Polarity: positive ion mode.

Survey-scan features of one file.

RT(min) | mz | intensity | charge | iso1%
4.11 | 502.997 | 3.3e1 | - | -
4.11 | 197.115 | 1.6e1 | - | -
4.12 | 581.123 | 3.3e1 | - | -
4.12 | 182.976 | 1.3e1 | - | -
4.14 | 691.268 | 2.7e1 | 3 | 104
4.14 | 186.960 | 2.0e1 | - | -
4.14 | 330.539 | 4.2e1 | - | -
4.14 | 158.003 | 2.2e1 | - | -
4.14 | 102.018 | 1.3e1 | - | -
4.15 | 619.033 | 7.7e1 | - | -
4.15 | 603.070 | 5.2e1 | - | -
4.15 | 1747.220 | 5.1e1 | 1 | 85
4.15 | 1167.151 | 2.9e1 | - | -
4.15 | 900.587 | 2.4e1 | - | -
4.15 | 708.009 | 2.1e1 | - | -
4.15 | 625.141 | 1.4e1 | - | -
4.16 | 610.223 | 6.0e1 | - | -
4.16 | 461.238 | 1.3e1 | - | -
4.17 | 569.146 | 4.5e1 | - | -
4.17 | 591.585 | 3.9e1 | - | -
4.17 | 665.030 | 3.8e1 | - | -
4.17 | 635.067 | 2.4e1 | - | -
4.17 | 331.546 | 1.9e1 | - | -
4.17 | 900.054 | 1.7e1 | - | -
4.18 | 128.954 | 3.2e1 | - | -
4.18 | 463.189 | 1.8e1 | - | -
4.19 | 181.048 | 5.8e1 | - | -
4.19 | 159.106 | 4.3e1 | - | -
4.19 | 155.080 | 1.6e1 | - | -
4.19 | 343.144 | 1.5e1 | - | -
4.19 | 579.138 | 1.5e1 | - | -
4.19 | 159.103 | 4.2e1 | - | -
4.19 | 179.057 | 1.6e1 | - | -
4.21 | 186.956 | 2.6e1 | - | -
4.21 | 110.021 | 1.7e1 | - | -
4.22 | 757.169 | 6.9e1 | 1 | 35
4.23 | 113.969 | 5.7e1 | - | -
4.23 | 716.989 | 1.5e1 | - | -
4.24 | 130.972 | 5.2e1 | - | -
4.24 | 612.130 | 3.9e1 | - | -
